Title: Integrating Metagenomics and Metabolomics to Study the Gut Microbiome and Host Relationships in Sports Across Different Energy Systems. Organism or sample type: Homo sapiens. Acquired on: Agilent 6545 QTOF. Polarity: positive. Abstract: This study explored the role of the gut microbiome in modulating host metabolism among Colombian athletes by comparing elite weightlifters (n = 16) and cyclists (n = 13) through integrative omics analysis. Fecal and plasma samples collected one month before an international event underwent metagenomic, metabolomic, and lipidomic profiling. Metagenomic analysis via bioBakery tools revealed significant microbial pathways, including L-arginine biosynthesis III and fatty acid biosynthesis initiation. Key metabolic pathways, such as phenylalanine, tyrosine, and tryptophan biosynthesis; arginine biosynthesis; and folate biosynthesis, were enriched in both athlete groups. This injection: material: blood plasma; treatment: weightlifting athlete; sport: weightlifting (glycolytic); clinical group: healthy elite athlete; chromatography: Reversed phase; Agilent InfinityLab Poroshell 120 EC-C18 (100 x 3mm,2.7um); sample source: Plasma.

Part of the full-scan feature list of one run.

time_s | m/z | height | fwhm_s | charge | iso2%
985 | 133.101 | 1.5e3 | 4 | - | -
986 | 821.624 | 5.6e3 | 145 | - | -
986 | 526.887 | 3.6e3 | 4 | - | -
986 | 851.254 | 3.5e3 | 12 | 1 | 69
986 | 1052.768 | 3.4e3 | 5 | - | -
986 | 372.294 | 2.7e3 | 9 | - | -
986 | 864.509 | 1.6e3 | 8 | - | -
986 | 849.775 | 1.4e3 | 18 | - | -
987 | 436.364 | 6.6e3 | 4 | - | -
987 | 850.252 | 3.7e3 | 13 | - | -
987 | 304.321 | 2.0e3 | 9 | - | -
988 | 690.563 | 2.5e3 | 20 | - | -
988 | 687.200 | 1.7e3 | 7 | - | -
989 | 513.389 | 8.7e3 | 5 | 2 | -
989 | 1008.742 | 4.1e3 | 5 | - | -
989 | 504.875 | 3.5e3 | 4 | - | -
989 | 820.677 | 2.3e3 | 5 | - | -
989 | 80.940 | 2.2e3 | 18 | - | -
989 | 816.700 | 1.9e3 | 18 | - | -
989 | 831.631 | 1.8e3 | 8 | - | -
989 | 817.602 | 1.7e3 | 7 | - | -
989 | 762.700 | 1.6e3 | 7 | - | -
989 | 883.976 | 1.5e3 | 10 | - | -
990 | 734.618 | 2.5e3 | 14 | - | -
990 | 549.453 | 2.3e3 | 34 | - | -
990 | 177.112 | 2.0e3 | 15 | - | -
990 | 419.340 | 1.8e3 | 8 | - | -
990 | 712.557 | 1.8e3 | 6 | - | -
990 | 837.662 | 1.6e3 | 9 | - | -
991 | 517.388 | 5.3e3 | 4 | - | -
991 | 752.560 | 5.1e3 | 83 | - | -
991 | 338.378 | 4.8e3 | 15 | - | -
991 | 359.316 | 4.4e3 | 4 | - | -
991 | 71.086 | 4.3e3 | 5 | - | -
991 | 519.404 | 4.1e3 | 7 | - | -
991 | 610.505 | 3.1e3 | 7 | - | -
991 | 111.117 | 2.2e3 | 5 | - | -
991 | 545.420 | 2.0e3 | 5 | - | -
991 | 546.425 | 2.0e3 | 14 | - | -
991 | 119.085 | 1.9e3 | 19 | - | -
991 | 823.600 | 1.9e3 | 7 | - | -
991 | 631.482 | 1.7e3 | 32 | - | -
991 | 422.303 | 1.6e3 | 4 | - | -
991 | 790.683 | 1.4e3 | 10 | - | -
991 | 842.604 | 1.4e3 | 9 | - | -
992 | 267.269 | 6.2e3 | 4 | - | -
992 | 491.374 | 5.3e3 | 6 | 2 | -
992 | 441.299 | 4.1e3 | 6 | - | -
992 | 964.715 | 4.0e3 | 5 | - | -
992 | 97.101 | 3.9e3 | 6 | - | -
992 | 589.445 | 3.6e3 | 10 | - | -
992 | 543.402 | 3.2e3 | 6 | - | -
992 | 829.610 | 3.1e3 | 50 | - | -
992 | 740.557 | 3.1e3 | 14 | - | -
992 | 123.117 | 2.7e3 | 7 | - | -
992 | 295.227 | 2.6e3 | 12 | - | -
992 | 633.470 | 2.6e3 | 6 | - | -
992 | 766.655 | 2.3e3 | 11 | - | -
992 | 482.861 | 2.3e3 | 6 | - | -
992 | 824.653 | 2.3e3 | 6 | - | -
992 | 85.101 | 2.2e3 | 39 | - | -
992 | 870.652 | 2.1e3 | 17 | - | -
992 | 682.511 | 2.0e3 | 9 | - | -
992 | 805.608 | 1.9e3 | 20 | - | -
992 | 618.479 | 1.8e3 | 6 | - | -
992 | 340.393 | 1.8e3 | 9 | - | -
992 | 107.086 | 1.7e3 | 5 | - | -
992 | 802.580 | 1.6e3 | 10 | - | -
992 | 850.786 | 1.6e3 | 10 | - | -
992 | 817.630 | 1.4e3 | 12 | - | -
993 | 452.395 | 3.7e3 | 11 | - | -
993 | 835.663 | 3.6e3 | 15 | - | -
993 | 587.512 | 2.6e3 | 4 | - | -
993 | 499.404 | 1.5e3 | 9 | - | -
993 | 846.637 | 1.3e3 | 5 | - | -
994 | 838.632 | 7.2e3 | 208 | - | -
994 | 553.391 | 5.4e3 | 12 | - | -
994 | 547.521 | 5.3e3 | 7 | 1 | -
994 | 778.569 | 2.2e3 | 11 | - | -
995 | 763.595 | 8.2e3 | 129 | - | -
995 | 920.689 | 5.2e3 | 5 | - | -
995 | 868.963 | 2.2e3 | 10 | - | -
995 | 547.435 | 2.1e3 | 12 | - | -
995 | 825.612 | 1.8e3 | 14 | - | -
995 | 81.070 | 1.4e3 | 4 | - | -
996 | 505.426 | 8.1e3 | 5 | 1 | -
996 | 748.579 | 3.2e3 | 118 | - | -
996 | 405.374 | 2.8e3 | 11 | - | -
996 | 590.452 | 2.4e3 | 10 | - | -
996 | 484.381 | 2.2e3 | 4 | - | -
996 | 865.525 | 1.7e3 | 46 | - | -
996 | 384.348 | 1.6e3 | 17 | - | -
996 | 829.683 | 1.6e3 | 15 | - | -
996 | 716.521 | 1.4e3 | 8 | - | -
997 | 355.071 | 5.7e3 | 5 | - | -
997 | 304.228 | 4.6e3 | 4 | - | -
997 | 445.120 | 4.1e3 | 4 | - | -
997 | 360.290 | 4.0e3 | 4 | - | -
997 | 210.185 | 3.9e3 | 5 | - | -
997 | 692.619 | 2.8e3 | 8 | - | -
